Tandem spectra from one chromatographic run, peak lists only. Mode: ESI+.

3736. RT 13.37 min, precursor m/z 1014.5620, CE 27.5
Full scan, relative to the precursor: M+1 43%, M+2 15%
86.097 213
91.950 635
91.956 237
146.982 999
211.260 147
234.106 180
605.554 290
627.530 651
751.523 590
810.600 854

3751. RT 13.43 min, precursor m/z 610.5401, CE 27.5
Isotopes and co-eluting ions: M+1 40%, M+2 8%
91.949 28
91.955 12
159.843 10
163.185 9
215.953 12
299.259 24
316.954 11
346.337 47
368.316 32
517.462 10
526.201 11
610.542 999

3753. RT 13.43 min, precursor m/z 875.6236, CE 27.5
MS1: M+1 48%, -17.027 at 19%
91.950 557
146.982 166
152.148 170
305.690 151
405.430 167
486.674 166
588.303 181
624.572 999
748.559 467
869.030 184

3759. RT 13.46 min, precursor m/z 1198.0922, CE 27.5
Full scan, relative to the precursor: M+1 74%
609.531 24
610.542 999
611.542 29

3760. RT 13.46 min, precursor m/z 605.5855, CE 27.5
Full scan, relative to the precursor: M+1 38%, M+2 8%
57.070 477
62.954 283
69.070 432
71.086 466
91.949 735
91.955 597
104.861 339
155.061 390
198.804 308
299.259 999
307.886 363
312.838 335
346.334 878
359.336 396
413.898 371
496.544 406

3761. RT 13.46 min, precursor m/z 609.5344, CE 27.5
66.965 17
79.959 21
91.951 67
112.145 18
151.933 21
152.157 21
299.261 24
345.330 32
609.536 999

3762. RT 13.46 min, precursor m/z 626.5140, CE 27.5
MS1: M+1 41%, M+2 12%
91.951 999
101.020 216
249.871 244
292.126 240
340.183 261
455.695 283
587.054 265

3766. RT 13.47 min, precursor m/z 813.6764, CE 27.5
86.097 37
91.950 49
184.074 999
185.077 151

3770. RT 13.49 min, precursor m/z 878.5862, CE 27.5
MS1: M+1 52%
86.097 340
91.952 78
102.130 44
126.924 48
136.841 45
146.982 999
150.027 49
212.082 54
390.446 51
605.551 252
627.534 601
751.524 266
810.601 285

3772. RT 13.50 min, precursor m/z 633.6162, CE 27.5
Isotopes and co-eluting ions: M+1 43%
91.950 999
91.955 619
312.913 413
369.289 557
432.297 435
496.358 434

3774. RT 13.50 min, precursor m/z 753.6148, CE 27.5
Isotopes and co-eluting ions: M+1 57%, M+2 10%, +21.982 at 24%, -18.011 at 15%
66.955 41
68.942 34
76.048 41
90.092 45
91.951 177
184.074 999
184.775 51
246.180 54
447.440 45
498.664 47
610.411 47
639.796 46

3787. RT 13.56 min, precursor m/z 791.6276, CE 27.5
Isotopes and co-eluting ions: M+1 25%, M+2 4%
55.061 25
86.097 51
91.953 111
184.074 999
185.077 313
186.078 252
262.254 50
264.269 166
265.273 108
297.028 38
331.102 34
353.871 30
605.165 36

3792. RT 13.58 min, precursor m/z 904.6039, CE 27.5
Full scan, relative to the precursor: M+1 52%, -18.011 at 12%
86.097 355
91.949 512
101.855 118
146.982 999
196.141 120
235.746 135
413.453 133
631.571 222
653.551 898
777.534 492
836.610 217

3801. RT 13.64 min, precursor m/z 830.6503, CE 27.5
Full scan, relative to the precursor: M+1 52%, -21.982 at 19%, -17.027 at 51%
91.952 97
97.015 28
99.905 32
184.074 34
383.254 35
700.927 41
830.651 999

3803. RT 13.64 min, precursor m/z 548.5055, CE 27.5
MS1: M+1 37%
72.619 245
89.928 284
91.954 999
96.301 292
101.377 270
110.457 282
127.813 277
185.518 340
218.802 386

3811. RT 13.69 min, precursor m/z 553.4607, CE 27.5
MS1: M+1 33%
50.006 98
84.966 117
91.950 444
285.262 117
553.463 999

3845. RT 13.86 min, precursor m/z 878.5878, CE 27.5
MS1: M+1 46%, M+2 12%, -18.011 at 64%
86.097 530
91.947 309
91.953 877
146.983 999
347.334 200
383.183 227
471.670 220
546.618 224
605.543 341
627.535 916
632.324 216
751.528 296
810.592 472

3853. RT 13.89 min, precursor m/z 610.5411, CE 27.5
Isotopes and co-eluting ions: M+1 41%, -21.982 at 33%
86.953 144
91.951 491
97.992 128
104.123 118
207.028 142
236.022 174
251.060 147
274.758 153
328.253 155
433.465 154
610.544 999

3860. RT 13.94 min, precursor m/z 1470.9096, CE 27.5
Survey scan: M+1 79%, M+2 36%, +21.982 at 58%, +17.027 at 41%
117.129 31
126.056 247
138.055 169
144.066 239
160.989 34
168.066 91
186.077 510
204.087 999
252.269 59
264.270 782
282.280 69
290.088 156
366.138 45
539.276 31
542.344 31
600.608 45
618.617 129
690.366 37
1016.764 37
1366.141 38

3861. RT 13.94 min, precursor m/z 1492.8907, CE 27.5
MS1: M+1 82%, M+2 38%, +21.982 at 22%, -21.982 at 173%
383.226 23
982.715 82
1185.801 999
1448.863 38

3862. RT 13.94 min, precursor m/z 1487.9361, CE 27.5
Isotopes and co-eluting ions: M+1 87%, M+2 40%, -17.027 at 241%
126.055 193
138.055 139
144.066 210
164.061 45
168.066 115
186.077 423
204.088 999
264.270 510
282.279 55
290.088 148
366.139 68
469.860 51
607.506 58
618.615 193
663.688 50
803.862 72

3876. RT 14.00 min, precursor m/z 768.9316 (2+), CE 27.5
146.356 95
184.074 187
204.228 92
352.063 745
617.046 112
923.256 113
1185.804 999
1186.776 130

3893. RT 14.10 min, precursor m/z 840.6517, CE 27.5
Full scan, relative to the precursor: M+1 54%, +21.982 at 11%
91.950 186
184.074 999
297.352 44
840.643 170

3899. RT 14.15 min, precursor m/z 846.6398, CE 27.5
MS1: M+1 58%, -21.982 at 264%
86.097 60
91.949 144
144.998 61
146.983 78
184.074 999
184.230 54
243.989 59
373.050 63
787.552 75

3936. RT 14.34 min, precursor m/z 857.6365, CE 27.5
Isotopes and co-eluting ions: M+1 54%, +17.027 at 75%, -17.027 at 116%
71.943 176
91.952 999
111.854 205
254.739 217
258.098 205
258.947 224
380.911 246
419.666 287
455.014 251
495.094 241
500.175 245
578.095 247
786.280 269

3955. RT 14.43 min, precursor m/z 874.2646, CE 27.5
91.953 999
184.074 820
233.029 285
251.101 253
265.852 287
418.249 315
555.777 309
655.665 342
785.875 283
810.537 369

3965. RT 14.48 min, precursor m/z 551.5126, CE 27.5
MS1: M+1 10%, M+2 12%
57.071 500
74.981 393
85.101 660
91.949 999
91.954 575
95.086 508
107.050 776
119.843 495
149.061 769
150.063 753
509.564 678

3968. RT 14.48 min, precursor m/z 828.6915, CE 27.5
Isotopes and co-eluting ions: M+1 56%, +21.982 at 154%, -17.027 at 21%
60.045 107
91.953 260
184.074 999
208.985 80
226.953 101
324.203 84
378.984 86
648.622 134

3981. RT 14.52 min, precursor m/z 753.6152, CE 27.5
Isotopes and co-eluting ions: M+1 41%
91.947 71
91.953 263
132.023 69
150.983 71
184.074 999
265.271 132
357.913 82
382.914 81

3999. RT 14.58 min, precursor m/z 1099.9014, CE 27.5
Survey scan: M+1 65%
85.518 261
91.952 999
92.050 199
120.202 217
121.707 247
252.474 304
290.600 300
658.848 274

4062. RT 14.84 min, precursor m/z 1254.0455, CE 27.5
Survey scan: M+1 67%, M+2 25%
91.952 999
92.951 242
153.122 216
184.207 256
312.179 231
341.973 229
418.306 236
633.507 559
643.533 391

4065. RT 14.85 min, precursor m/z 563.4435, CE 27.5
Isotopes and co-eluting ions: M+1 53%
91.953 265
132.941 103
195.100 999
523.894 140
563.448 459

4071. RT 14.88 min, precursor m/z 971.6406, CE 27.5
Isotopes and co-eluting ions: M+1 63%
86.097 206
91.950 121
146.982 112
158.846 28
185.787 27
217.884 27
652.603 999
776.596 557
835.671 157

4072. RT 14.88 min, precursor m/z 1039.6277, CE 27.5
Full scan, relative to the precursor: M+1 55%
81.033 38
86.097 218
91.953 165
146.982 83
276.166 47
378.466 56
382.678 48
652.604 999
776.595 951
803.512 51
835.670 357
1034.970 51

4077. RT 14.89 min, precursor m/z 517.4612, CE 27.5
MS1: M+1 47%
61.004 20
73.877 23
91.950 56
191.108 34
517.464 999

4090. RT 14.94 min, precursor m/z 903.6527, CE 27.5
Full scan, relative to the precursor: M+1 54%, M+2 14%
86.097 218
91.949 27
146.982 143
612.608 21
652.603 999
776.596 581
835.670 144

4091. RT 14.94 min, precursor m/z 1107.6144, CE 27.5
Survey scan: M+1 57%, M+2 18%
86.097 166
91.950 477
146.982 107
224.141 68
532.699 67
568.305 65
652.602 999
707.807 92
776.594 810
835.673 348
1025.936 70

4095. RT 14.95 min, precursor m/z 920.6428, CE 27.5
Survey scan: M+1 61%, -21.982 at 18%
70.881 77
86.097 228
91.949 247
146.983 124
652.603 999
713.450 102
776.597 745
835.670 130

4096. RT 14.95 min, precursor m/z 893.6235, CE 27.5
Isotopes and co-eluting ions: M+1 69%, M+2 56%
86.097 249
91.949 243
91.955 168
120.117 82
146.983 169
184.075 106
372.195 83
652.603 999
776.596 694
835.664 162

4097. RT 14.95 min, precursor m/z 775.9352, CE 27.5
91.058 60
91.950 156
91.955 81
149.046 68
167.056 179
184.074 999
185.077 122
221.085 71
225.044 279
226.044 144
227.042 91
239.096 398
240.097 234
241.094 172
242.094 83
295.105 56
296.104 57
299.062 157
300.062 128
301.060 108
352.062 151
371.119 53

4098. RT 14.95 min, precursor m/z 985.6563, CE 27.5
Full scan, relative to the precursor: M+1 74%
82.109 108
86.097 286
91.953 521
96.025 103
146.982 216
220.930 114
252.131 153
398.210 125
652.602 999
772.059 149
776.595 565

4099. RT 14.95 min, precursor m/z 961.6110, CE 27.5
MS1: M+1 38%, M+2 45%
86.096 131
91.949 243
91.955 210
102.866 105
173.171 111
652.601 999
776.599 557
835.670 154

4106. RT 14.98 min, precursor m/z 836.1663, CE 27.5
86.097 341
91.952 78
146.982 296
612.601 34
627.441 22
652.603 999
652.709 24
653.605 282
776.596 281
777.601 82

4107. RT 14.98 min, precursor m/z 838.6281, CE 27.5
86.097 440
87.100 86
91.952 180
146.120 48
146.982 999
179.933 49
184.074 213
302.841 51
383.026 49
393.333 52
633.578 130
653.601 173
654.615 275
655.619 856
778.596 86
779.607 354

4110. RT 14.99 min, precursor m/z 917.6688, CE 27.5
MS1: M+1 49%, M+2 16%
86.097 217
91.953 555
121.956 94
184.073 106
188.829 92
379.341 82
550.459 94
652.604 999
746.175 94
776.596 553
835.661 190

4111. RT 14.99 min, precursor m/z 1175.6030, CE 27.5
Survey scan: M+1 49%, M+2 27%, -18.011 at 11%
91.951 749
228.075 190
228.190 160
652.599 900
689.219 195
776.596 999
835.676 747
835.802 184

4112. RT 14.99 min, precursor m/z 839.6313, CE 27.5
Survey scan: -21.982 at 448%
86.097 340
91.948 497
91.954 509
146.982 999
184.074 460
257.984 148
634.585 155
656.571 443
702.322 142

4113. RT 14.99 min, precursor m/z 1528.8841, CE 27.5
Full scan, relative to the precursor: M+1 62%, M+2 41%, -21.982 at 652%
121.452 204
135.236 180
157.544 197
159.759 193
208.074 187
352.065 237
366.405 203
367.891 212
619.830 188
652.586 216
681.115 199
1199.821 999
1389.966 227

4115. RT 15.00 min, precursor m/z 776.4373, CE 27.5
91.058 266
91.952 248
149.045 188
167.056 655
168.056 188
169.053 231
184.074 411
225.044 627
226.044 189
227.041 415
239.096 999
240.097 425
241.093 750
242.094 167
295.103 134
297.104 124
299.064 356
300.064 230
301.060 416
302.061 178
352.063 230
652.601 273

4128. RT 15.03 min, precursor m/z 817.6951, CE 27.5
86.097 38
91.951 20
184.074 999
185.078 136
186.078 32

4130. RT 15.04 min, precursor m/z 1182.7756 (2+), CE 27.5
162.961 160
184.074 166
184.736 149
300.555 184
417.035 185
556.051 210
652.602 942
653.611 265
776.601 999
777.594 280
835.672 522
836.674 322
847.049 236
1199.815 991
1200.820 349
2075.594 326

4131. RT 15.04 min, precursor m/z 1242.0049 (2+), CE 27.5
189.959 100
236.992 131
324.649 126
331.839 119
372.198 122
387.971 149
442.888 125
652.606 821
653.609 351
776.601 999
777.599 309
828.517 142
833.041 144
835.673 483
2210.270 188

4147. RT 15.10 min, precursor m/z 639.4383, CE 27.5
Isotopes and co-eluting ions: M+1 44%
51.991 132
91.948 326
91.954 446
252.820 181
384.305 215
424.033 207
452.364 999

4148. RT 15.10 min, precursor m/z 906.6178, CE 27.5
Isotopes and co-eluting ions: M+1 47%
86.097 554
91.952 571
146.982 999
633.580 327
655.565 803
744.969 222
779.557 520
824.139 229
838.624 208

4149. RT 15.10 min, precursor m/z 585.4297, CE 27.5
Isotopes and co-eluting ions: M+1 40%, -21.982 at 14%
83.013 135
91.951 572
149.096 700
217.238 154
321.149 285
432.843 151
585.432 999

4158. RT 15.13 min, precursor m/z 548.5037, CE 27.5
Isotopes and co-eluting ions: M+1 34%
54.311 388
60.170 385
76.316 372
91.949 949
91.954 999
134.447 441
393.357 498

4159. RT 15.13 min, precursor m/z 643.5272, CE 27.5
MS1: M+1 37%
58.917 142
71.086 278
85.101 166
91.951 495
267.196 158
438.125 146
458.965 155
469.814 191
643.521 999

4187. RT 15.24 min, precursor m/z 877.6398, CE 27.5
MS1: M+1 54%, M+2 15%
86.097 252
91.952 122
97.983 31
146.982 186
176.837 28
180.089 29
184.074 160
298.972 27
481.912 29
626.587 999
626.689 60
750.452 39
750.580 684
809.654 147
850.000 35

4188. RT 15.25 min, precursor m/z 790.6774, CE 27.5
86.097 34
184.074 999
185.078 37
186.078 24

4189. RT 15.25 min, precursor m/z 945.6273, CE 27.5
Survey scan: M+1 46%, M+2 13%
86.097 186
87.042 86
91.949 249
91.955 218
113.883 85
146.982 146
626.588 999
626.680 185
750.582 783
809.642 259
889.639 108

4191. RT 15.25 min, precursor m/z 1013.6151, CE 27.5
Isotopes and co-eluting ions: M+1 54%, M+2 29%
86.096 303
91.953 652
114.050 177
373.295 157
558.249 164
588.056 149
626.586 999
750.581 976
809.649 528

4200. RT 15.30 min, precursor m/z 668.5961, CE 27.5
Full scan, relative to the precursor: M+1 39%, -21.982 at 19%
57.032 38
91.950 142
105.097 33
668.597 999

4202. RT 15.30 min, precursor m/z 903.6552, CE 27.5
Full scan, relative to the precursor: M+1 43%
86.097 199
91.952 454
126.138 110
159.808 119
166.945 109
184.075 126
297.006 118
365.419 128
399.261 118
652.601 999
776.592 620

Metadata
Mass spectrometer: Thermo Q Exactive Orbitrap
Run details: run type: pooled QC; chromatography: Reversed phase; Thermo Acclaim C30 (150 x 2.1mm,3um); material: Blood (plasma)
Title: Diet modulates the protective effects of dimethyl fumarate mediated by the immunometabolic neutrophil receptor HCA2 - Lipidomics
